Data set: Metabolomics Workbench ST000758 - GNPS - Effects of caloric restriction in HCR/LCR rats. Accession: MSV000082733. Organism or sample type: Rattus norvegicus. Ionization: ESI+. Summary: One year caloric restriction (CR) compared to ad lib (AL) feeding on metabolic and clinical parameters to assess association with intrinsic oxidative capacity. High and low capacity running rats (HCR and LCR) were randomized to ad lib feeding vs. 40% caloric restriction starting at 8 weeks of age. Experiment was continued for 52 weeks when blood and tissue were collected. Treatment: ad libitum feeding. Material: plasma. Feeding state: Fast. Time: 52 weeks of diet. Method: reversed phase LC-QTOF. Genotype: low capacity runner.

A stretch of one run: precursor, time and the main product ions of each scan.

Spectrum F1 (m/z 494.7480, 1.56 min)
104.107:8 184.076:100 476.310:16 476.348:11 478.326:5

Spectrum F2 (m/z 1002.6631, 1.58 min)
184.073:1 459.248:2 478.330:3 496.337:14 510.346:1 518.321:5 599.430:1 991.670:30 992.681:1 1002.657:100

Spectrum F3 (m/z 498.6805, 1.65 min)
86.098:6 104.108:28 105.111:11 125.000:10 184.073:100 185.076:53 186.077:39 315.279:7 480.335:63 496.748:6

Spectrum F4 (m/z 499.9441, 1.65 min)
104.107:40 105.110:25 184.072:100 185.076:51 186.076:67 187.082:30 444.275:29 481.339:37 496.346:53 497.349:50

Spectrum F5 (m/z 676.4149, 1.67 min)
184.072:14 262.085:1 496.332:1 513.194:3 518.313:1 531.189:1 616.167:4 616.289:12 658.416:1 676.413:100

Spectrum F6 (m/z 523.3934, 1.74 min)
86.098:5 104.108:28 105.111:8 125.000:9 184.074:100 185.076:41 340.292:8 446.273:4 505.348:69 521.678:8

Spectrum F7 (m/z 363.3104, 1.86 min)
89.061:9 195.122:53 213.020:7 251.045:27 259.226:6 292.193:12 303.217:100 303.240:11 321.229:41 363.306:72

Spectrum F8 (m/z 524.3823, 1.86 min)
86.097:5 104.108:27 105.110:10 125.000:7 184.073:100 185.077:49 186.078:34 341.292:6 506.348:67

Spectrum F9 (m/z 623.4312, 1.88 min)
184.073:12 185.074:3 343.194:100 361.201:4 522.354:9 561.307:3

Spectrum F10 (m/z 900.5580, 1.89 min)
522.357:2 560.301:2 620.322:12 840.538:100 864.536:3

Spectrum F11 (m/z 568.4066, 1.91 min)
104.108:3 184.074:11 492.343:4 510.354:100 568.406:14

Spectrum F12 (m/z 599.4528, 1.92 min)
319.195:100 337.205:28 526.292:2
